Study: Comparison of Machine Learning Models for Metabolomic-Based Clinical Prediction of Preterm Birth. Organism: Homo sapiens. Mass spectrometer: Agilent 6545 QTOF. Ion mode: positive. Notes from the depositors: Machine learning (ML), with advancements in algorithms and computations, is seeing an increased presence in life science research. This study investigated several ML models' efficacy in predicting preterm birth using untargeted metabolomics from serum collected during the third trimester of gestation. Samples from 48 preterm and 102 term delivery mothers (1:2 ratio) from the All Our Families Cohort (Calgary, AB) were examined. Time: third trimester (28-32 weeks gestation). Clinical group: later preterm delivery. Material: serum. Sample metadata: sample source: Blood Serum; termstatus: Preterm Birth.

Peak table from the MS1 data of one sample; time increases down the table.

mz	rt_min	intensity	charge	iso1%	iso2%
404.205	8.26	6.5e2	-	-	-
316.188	8.26	9.0e2	-	-	-
387.179	8.26	8.8e2	-	-	-
564.849	8.26	5.6e2	-	-	-
258.279	8.26	5.3e2	-	-	-
425.135	8.27	7.2e2	-	-	-
343.208	8.28	9.1e2	-	-	-
269.208	8.28	7.2e2	-	-	-
291.206	8.29	1.2e3	-	-	-
759.427	8.29	7.9e2	-	-	-
285.205	8.30	3.2e3	1	14	-
303.216	8.30	2.3e3	1	18	-
564.347	8.30	9.3e2	-	-	-
191.599	8.30	1.2e3	-	-	-
259.130	8.30	8.2e2	-	-	-
335.182	8.31	8.8e2	-	-	-
347.180	8.31	7.2e2	-	-	-
171.085	8.31	5.9e2	-	-	-
520.321	8.32	1.1e3	1	29	-
253.177	8.32	1.5e3	-	-	-
126.075	8.32	8.6e2	-	-	-
396.240	8.32	5.4e2	-	-	-
542.334	8.33	1.2e3	2	53	-
280.190	8.33	8.9e2	-	-	-
160.957	8.33	7.5e2	-	-	-
105.562	8.33	7.0e2	-	-	-
681.436	8.33	6.8e2	1	43	-
305.208	8.34	1.0e3	-	-	-
520.822	8.34	6.3e2	2	51	-
498.308	8.35	1.1e3	2	59	-
313.234	8.35	8.0e2	-	-	-
374.226	8.35	6.0e2	-	-	-
412.320	8.35	5.4e2	-	-	-
402.225	8.35	4.6e2	-	-	-
198.186	8.35	6.6e2	-	-	-
476.796	8.36	5.4e2	-	-	-
235.130	8.36	5.1e2	-	-	-
418.252	8.36	4.9e2	-	-	-
254.120	8.36	2.6e3	1	18	15
191.106	8.36	4.9e2	-	-	-
594.388	8.37	4.8e2	-	-	-
279.193	8.37	2.1e3	-	-	-
311.146	8.37	1.3e3	-	-	-
255.156	8.37	9.8e2	-	-	-
224.604	8.38	3.0e3	2	34	-
453.178	8.38	1.8e3	1	21	-
476.185	8.38	1.5e3	1	21	-
232.590	8.38	1.4e3	2	33	-
459.196	8.38	1.3e3	-	-	-
637.411	8.38	1.1e3	-	-	-
233.591	8.38	1.0e3	2	37	-
449.167	8.38	7.1e2	-	-	-
208.065	8.38	6.4e2	-	-	-
468.143	8.38	5.1e2	-	-	-
388.200	8.38	2.7e3	2	43	-
221.117	8.38	2.4e3	-	-	-
175.111	8.38	1.5e3	-	-	-
476.294	8.38	1.0e3	-	-	-
333.166	8.38	7.6e2	-	-	-
203.107	8.38	6.7e2	-	-	-
212.077	8.38	5.6e2	-	-	-
234.588	8.38	5.1e2	-	-	-
342.176	8.39	9.7e2	2	42	-
208.099	8.39	8.0e2	-	-	-
291.156	8.39	6.4e2	-	-	-
333.137	8.39	5.7e2	-	-	-
470.168	8.39	5.7e2	-	-	-
262.144	8.40	2.3e3	-	-	-
178.581	8.40	1.6e3	2	28	-
374.163	8.40	1.4e3	1	20	-
199.094	8.40	8.6e2	-	-	-
187.586	8.40	5.9e2	-	-	-
57.069	8.40	5.0e2	-	-	-
707.372	8.40	4.6e2	-	-	-
450.320	8.40	2.7e3	1	22	-
472.302	8.40	2.3e3	1	26	-
339.153	8.40	2.2e3	1	16	-
275.161	8.40	2.1e3	-	-	-
414.297	8.40	1.2e3	-	-	-
432.309	8.40	6.6e2	-	-	-
161.096	8.40	6.3e2	-	-	-
390.135	8.40	4.7e2	-	-	-
315.135	8.41	1.5e3	2	37	-
454.282	8.41	9.2e2	-	-	-
278.116	8.41	4.9e2	-	-	-
531.219	8.41	2.6e3	1	25	-
269.172	8.41	2.5e3	1	14	-
593.385	8.41	1.8e3	-	-	-
233.153	8.41	1.5e3	-	-	-
347.182	8.41	1.1e3	-	-	-
463.231	8.41	1.0e3	-	-	-
269.148	8.41	7.4e2	-	-	-
152.040	8.41	7.1e2	-	-	-
467.166	8.42	3.0e3	1	19	-
172.052	8.42	7.3e2	-	-	-
93.988	8.42	6.3e2	-	-	-
121.028	8.42	5.1e2	-	-	-
340.023	8.42	5.1e2	-	-	-
294.608	8.42	5.0e2	-	-	-
307.048	8.42	1.6e3	-	-	-
242.070	8.42	7.1e2	-	-	-
137.523	8.42	6.5e2	-	-	-
114.502	8.42	6.5e2	-	-	-
549.360	8.43	2.6e3	-	-	-
379.208	8.44	1.4e3	1	28	-
544.404	8.44	4.9e2	-	-	-
251.127	8.45	6.7e2	-	-	-
550.362	8.45	5.9e2	-	-	-
500.378	8.46	6.2e2	-	-	-
96.960	8.47	7.7e2	-	-	-
439.229	8.48	1.6e3	-	-	-
281.172	8.48	7.3e2	-	-	-
333.202	8.48	3.3e3	1	16	-
411.197	8.48	4.6e2	-	-	-
605.385	8.49	4.6e2	-	-	-
506.337	8.49	8.2e2	-	-	-
219.174	8.50	9.9e2	-	-	-
432.268	8.50	6.6e2	-	-	-
337.161	8.50	5.2e2	-	-	-
561.360	8.51	1.8e3	1	37	-
363.177	8.52	2.2e3	1	20	-
387.235	8.52	6.5e2	-	-	-
456.352	8.52	6.0e2	-	-	-
339.177	8.53	2.9e3	1	15	-
489.302	8.53	1.7e3	-	-	-
231.136	8.53	3.0e3	1	15	-
395.203	8.53	5.2e2	-	-	-
277.141	8.54	5.5e2	-	-	-
483.255	8.54	5.4e2	-	-	-
183.175	8.54	5.2e2	-	-	-
122.096	8.54	1.0e3	-	-	-
306.210	8.54	8.2e2	-	-	-
128.951	8.55	1.6e3	-	-	-
121.088	8.55	8.3e2	-	-	-
269.208	8.56	1.9e3	-	-	-
451.163	8.58	9.2e2	-	-	-
321.166	8.58	6.9e2	-	-	-
491.299	8.58	4.8e2	-	-	-
186.186	8.59	1.6e3	-	-	-
249.146	8.59	1.2e3	-	-	-
437.192	8.59	3.0e3	1	26	-
473.145	8.59	1.1e3	-	-	-
615.381	8.61	6.4e2	2	63	-
419.239	8.61	5.6e2	-	-	-
281.180	8.61	5.1e2	-	-	-
347.182	8.61	7.0e2	-	-	-
245.151	8.61	4.9e2	-	-	-
195.583	8.62	5.2e2	-	-	-
177.007	8.63	5.1e2	-	-	-
469.287	8.64	7.1e2	-	-	-
118.086	8.64	1.4e3	-	-	-
98.984	8.64	7.8e2	-	-	-
261.146	8.65	7.6e2	-	-	-
352.983	8.65	6.0e2	-	-	-
348.989	8.66	2.3e3	-	-	-
289.177	8.66	1.2e3	-	-	-
307.223	8.66	8.3e2	-	-	-
327.007	8.66	7.6e2	-	-	-
350.987	8.66	2.3e3	-	-	-
329.004	8.66	7.8e2	-	-	-
571.354	8.66	7.3e2	2	63	-
223.130	8.66	6.9e2	-	-	-
405.260	8.66	5.6e2	-	-	-
519.312	8.66	4.8e2	-	-	-
212.200	8.66	4.7e2	-	-	-
549.843	8.67	5.1e2	-	-	-
186.956	8.68	1.3e3	-	-	-
373.255	8.68	1.2e3	-	-	-
447.273	8.68	8.8e2	-	-	-
237.184	8.68	6.3e2	-	-	-
339.213	8.68	5.3e2	-	-	-
425.260	8.68	1.1e3	-	-	-
269.172	8.68	5.9e2	-	-	-
164.078	8.68	4.8e2	-	-	-
345.203	8.69	8.6e2	-	-	-
255.195	8.69	7.5e2	-	-	-
271.189	8.69	5.8e2	-	-	-
184.591	8.70	6.5e2	-	-	-
435.234	8.70	7.9e2	-	-	-
258.279	8.70	7.1e2	-	-	-
257.175	8.71	9.0e2	-	-	-
290.204	8.71	6.5e2	-	-	-
343.247	8.72	2.9e3	1	21	-
361.258	8.72	2.9e3	1	17	-
200.106	8.72	1.4e3	-	-	-
333.202	8.72	1.2e3	-	-	-
363.177	8.74	2.0e3	1	19	-
195.583	8.74	1.4e3	-	-	-
664.422	8.74	1.4e3	-	-	-
324.216	8.74	9.2e2	-	-	-
304.299	8.74	7.7e2	-	-	-
527.328	8.74	7.9e2	2	53	-
179.107	8.74	6.9e2	-	-	-
665.436	8.74	6.4e2	-	-	-
403.247	8.75	1.1e3	-	-	-
235.167	8.75	1.5e3	-	-	-
309.159	8.76	3.2e3	1	19	-
381.234	8.78	1.1e3	-	-	-
739.479	8.78	6.5e2	-	-	-
403.749	8.78	5.3e2	-	-	-
183.175	8.78	4.8e2	-	-	-
373.234	8.79	5.5e2	-	-	-
237.146	8.79	2.1e3	1	12	-
224.604	8.79	5.5e2	-	-	-
351.215	8.80	1.3e3	1	24	-
393.285	8.80	7.2e2	-	-	-
376.258	8.80	7.2e2	-	-	-
616.461	8.80	6.7e2	-	-	-
386.253	8.80	1.8e3	1	18	-
313.164	8.80	1.2e3	-	-	-
295.153	8.80	1.0e3	-	-	-
505.316	8.80	6.8e2	-	-	-
426.299	8.80	4.6e2	-	-	-
407.182	8.81	1.4e3	-	-	-
369.226	8.81	6.1e2	-	-	-
221.117	8.81	5.3e2	-	-	-
468.307	8.82	9.1e2	-	-	-
381.736	8.82	4.6e2	-	-	-
695.453	8.83	1.5e3	-	-	-
347.218	8.83	5.5e2	-	-	-
283.130	8.83	4.6e2	-	-	-
163.586	8.83	1.9e3	-	-	-
331.141	8.83	1.2e3	-	-	-
453.245	8.83	9.5e2	-	-	-
269.172	8.83	7.9e2	-	-	-
777.393	8.84	1.5e3	1	36	-
357.202	8.84	1.3e3	1	21	-
431.261	8.84	6.3e2	-	-	-
339.213	8.85	2.7e3	1	18	-
319.187	8.85	1.5e3	1	21	-
254.100	8.85	9.2e2	2	36	-
160.562	8.85	1.5e3	-	-	-
233.587	8.85	1.4e3	-	-	-
404.218	8.85	7.6e2	-	-	-
181.076	8.85	7.4e2	-	-	-
795.358	8.85	5.9e2	-	-	-
432.251	8.85	5.7e2	-	-	-
425.148	8.85	5.7e2	-	-	-
483.302	8.88	5.7e2	-	-	-
646.472	8.88	4.7e2	-	-	-
651.427	8.89	2.5e3	1	32	-
267.193	8.91	7.9e2	-	-	-
157.083	8.91	7.7e2	-	-	-
274.180	8.91	1.1e3	-	-	-
449.213	8.91	9.3e2	-	-	-
325.162	8.91	8.0e2	-	-	-
375.213	8.91	6.2e2	-	-	-
296.162	8.92	2.3e3	1	24	-
363.177	8.92	7.9e2	-	-	-
602.446	8.92	6.3e2	-	-	-
317.171	8.92	5.2e2	-	-	-
251.198	8.93	2.1e3	1	16	-
267.156	8.93	6.8e2	-	-	-
409.215	8.93	5.7e2	-	-	-
247.167	8.93	3.0e3	-	-	-
285.107	8.93	2.5e3	-	-	-
313.234	8.93	8.5e2	-	-	-
299.105	8.93	5.5e2	-	-	-
405.224	8.93	4.9e2	-	-	-
364.149	8.93	4.6e2	-	-	-
299.080	8.94	2.6e3	1	15	-
569.328	8.94	2.5e3	1	27	-
278.208	8.94	1.7e3	1	24	-
226.951	8.94	1.4e3	-	-	-
285.146	8.94	1.2e3	-	-	-
289.138	8.94	1.2e3	-	-	-
90.976	8.94	1.2e3	-	-	-
239.144	8.94	6.2e2	-	-	-
519.252	8.94	5.5e2	-	-	-
273.082	8.94	5.4e2	-	-	-
243.091	8.94	5.2e2	-	-	-
324.217	8.94	4.8e2	-	-	-
271.086	8.94	1.7e3	-	-	-
238.111	8.94	1.5e3	-	-	-
276.195	8.94	1.2e3	-	-	-
197.085	8.94	1.1e3	-	-	-
380.255	8.94	9.1e2	-	-	-
203.102	8.94	8.2e2	-	-	-
353.192	8.94	8.2e2	-	-	-
284.116	8.94	6.8e2	-	-	-
107.966	8.94	6.8e2	-	-	-
306.206	8.94	6.5e2	-	-	-
254.083	8.94	5.4e2	-	-	-
447.195	8.95	8.4e2	-	-	-
140.068	8.95	8.0e2	-	-	-
295.111	8.95	6.6e2	-	-	-
333.166	8.95	6.3e2	-	-	-
331.150	8.95	5.7e2	-	-	-
248.169	8.95	4.9e2	-	-	-
281.209	8.95	1.6e3	-	-	-
323.146	8.95	1.3e3	-	-	-
297.110	8.95	9.7e2	-	-	-
244.129	8.95	9.7e2	-	-	-
249.182	8.95	5.5e2	-	-	-
396.240	8.95	5.0e2	-	-	-
420.258	8.96	8.8e2	-	-	-
465.245	8.96	8.2e2	-	-	-
319.151	8.96	6.0e2	-	-	-
241.177	8.96	3.1e3	1	13	-
191.179	8.96	7.6e2	-	-	-
303.193	8.97	7.3e2	-	-	-
209.189	8.98	1.9e3	1	18	-
395.230	8.98	2.2e3	1	24	-
354.202	8.98	7.7e2	-	-	-
520.321	8.98	5.6e2	-	-	-
564.378	8.99	1.1e3	-	-	-
261.145	8.99	8.8e2	-	-	-
119.086	8.99	5.6e2	-	-	-
622.388	8.99	5.2e2	-	-	-
453.167	9.00	3.0e3	1	20	-
460.268	9.00	1.4e3	-	-	-
234.148	9.00	1.2e3	-	-	-
494.252	9.00	5.0e2	-	-	-
558.420	9.00	7.7e2	-	-	-
339.153	9.01	4.7e2	-	-	-
253.631	9.01	2.1e3	2	27	-
295.189	9.01	2.0e3	1	19	-
285.203	9.01	7.1e2	-	-	-
600.376	9.01	5.4e2	2	62	-
490.289	9.02	3.2e3	1	24	-
187.586	9.02	1.4e3	-	-	-
141.590	9.02	5.1e2	-	-	-
569.328	9.03	1.1e3	-	-	-
321.202	9.03	6.0e2	-	-	-
297.240	9.03	8.6e2	-	-	-
186.185	9.03	8.6e2	-	-	-
298.177	9.03	7.2e2	-	-	-
255.193	9.03	7.1e2	-	-	-
498.809	9.03	4.6e2	-	-	-
476.294	9.05	1.3e3	-	-	-
498.307	9.05	9.3e2	-	-	-
310.235	9.05	5.3e2	-	-	-
176.143	9.05	1.7e3	-	-	-
473.817	9.05	5.5e2	-	-	-
329.229	9.05	5.1e2	-	-	-
239.161	9.06	9.4e2	-	-	-
619.401	9.07	1.3e3	1	37	-
224.143	9.07	5.7e2	-	-	-
290.208	9.07	5.2e2	-	-	-
578.362	9.07	5.6e2	2	55	-
476.797	9.08	5.5e2	-	-	-
547.344	9.09	1.4e3	1	34	-
122.096	9.09	1.0e3	-	-	-
121.088	9.09	8.4e2	-	-	-
514.393	9.09	7.5e2	-	-	-
183.175	9.09	7.1e2	-	-	-
198.185	9.09	6.0e2	-	-	-
241.119	9.10	4.6e2	-	-	-
451.163	9.10	1.3e3	1	22	-
451.804	9.10	6.8e2	-	-	-
405.223	9.10	6.1e2	-	-	-
265.572	9.10	5.5e2	-	-	-
239.143	9.11	6.7e2	-	-	-
495.127	9.11	5.0e2	-	-	-
473.145	9.11	1.7e3	-	-	-
251.163	9.11	1.2e3	-	-	-
275.161	9.11	8.8e2	-	-	-
335.218	9.11	7.6e2	-	-	-
454.282	9.12	1.7e3	-	-	-
292.191	9.12	7.8e2	-	-	-
274.180	9.12	4.6e2	-	-	-
323.147	9.12	4.8e2	-	-	-
373.197	9.13	6.7e2	-	-	-
353.192	9.13	4.9e2	-	-	-
307.223	9.14	1.3e3	-	-	-
198.601	9.14	7.4e2	-	-	-
329.207	9.14	8.6e2	-	-	-
454.783	9.15	8.3e2	-	-	-
497.271	9.15	6.9e2	-	-	-
293.208	9.15	7.9e2	-	-	-
429.791	9.15	7.2e2	-	-	-
516.304	9.15	5.9e2	-	-	-
432.268	9.16	1.7e3	2	53	-
266.639	9.16	5.2e2	-	-	-
425.213	9.16	1.1e3	-	-	-
540.304	9.16	8.3e2	1	27	-
255.156	9.16	6.7e2	-	-	-
556.349	9.16	5.2e2	-	-	-
335.161	9.17	3.2e3	1	21	-
518.323	9.17	2.7e3	-	-	-
494.323	9.17	1.6e3	-	-	-
278.639	9.17	7.4e2	-	-	-
470.368	9.19	7.9e2	-	-	-
235.166	9.20	8.1e2	-	-	-
407.778	9.20	6.8e2	-	-	-
542.323	9.21	2.3e3	1	27	-
365.171	9.21	1.3e3	1	26	-
495.189	9.21	8.5e2	-	-	-
797.521	9.21	7.3e2	1	43	-
564.305	9.21	6.5e2	-	-	-
512.216	9.21	4.9e2	-	-	-
337.234	9.21	2.3e3	1	15	-
445.278	9.21	1.7e3	1	20	-
324.141	9.21	8.2e2	-	-	-
290.639	9.21	7.6e2	-	-	-
410.256	9.22	2.3e3	2	43	-
242.117	9.22	1.4e3	2	35	-
462.304	9.22	5.8e2	-	-	-
319.187	9.22	9.3e2	-	-	-
427.268	9.22	6.1e2	-	-	-
